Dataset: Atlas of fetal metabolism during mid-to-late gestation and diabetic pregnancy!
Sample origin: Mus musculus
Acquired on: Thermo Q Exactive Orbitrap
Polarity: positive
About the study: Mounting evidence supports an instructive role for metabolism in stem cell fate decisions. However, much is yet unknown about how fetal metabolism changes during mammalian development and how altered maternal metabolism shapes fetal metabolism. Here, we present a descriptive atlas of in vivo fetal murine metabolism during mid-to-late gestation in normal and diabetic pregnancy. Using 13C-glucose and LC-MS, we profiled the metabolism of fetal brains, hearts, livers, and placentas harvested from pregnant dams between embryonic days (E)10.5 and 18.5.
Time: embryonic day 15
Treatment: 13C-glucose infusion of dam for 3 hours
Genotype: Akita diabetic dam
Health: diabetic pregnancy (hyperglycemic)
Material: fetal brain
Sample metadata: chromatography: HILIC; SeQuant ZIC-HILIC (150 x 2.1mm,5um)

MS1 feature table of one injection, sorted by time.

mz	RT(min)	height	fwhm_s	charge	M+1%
419.9134	16.17	5.9e3	132	-	-
169.0855	16.17	4.7e3	199	-	-
348.9771	16.17	4.5e3	21	-	-
421.3203	16.17	4.4e3	24	-	-
89.1299	16.17	4.3e3	52	-	-
174.1485	16.17	4.1e3	28	-	-
378.8991	16.23	1.9e4	216	1	21
453.9011	16.23	8.1e3	171	-	-
249.1953	16.23	5.1e3	28	-	-
334.9598	16.23	4.6e3	76	-	-
212.0627	16.28	5.7e4	70	-	-
452.8792	16.28	1.2e4	220	-	-
268.1029	16.28	4.7e3	80	-	-
183.0974	16.28	4.6e3	174	-	-
377.9245	16.28	4.2e3	42	-	-
221.0163	16.34	1.2e4	295	-	-
545.9970	16.34	7.7e3	224	-	-
335.1563	16.34	4.6e3	52	-	-
118.0905	16.34	4.4e3	18	-	-
204.1591	16.34	3.8e3	42	-	-
427.9307	16.34	3.7e3	28	-	-
212.1742	16.40	5.0e4	28	-	-
346.9806	16.40	3.4e4	192	-	-
370.9806	16.40	1.7e4	213	-	-
277.9565	16.40	1.2e4	205	-	-
256.9824	16.40	8.9e3	209	-	-
400.8836	16.40	6.6e3	206	-	-
541.0413	16.40	5.4e3	108	-	-
144.1380	16.40	4.4e3	73	-	-
100.0245	16.40	4.2e3	31	-	-
280.2623	16.40	4.1e3	41	-	-
286.2001	16.40	4.0e3	90	-	-
212.1276	16.46	6.2e4	111	-	-
250.9933	16.46	3.1e4	216	-	-
233.9669	16.46	1.5e4	202	-	-
212.0734	16.46	1.1e4	80	-	-
118.0523	16.46	7.4e3	191	-	-
257.9665	16.46	7.3e3	234	-	-
538.8373	16.46	5.5e3	132	-	-
187.1072	16.46	4.9e3	125	-	-
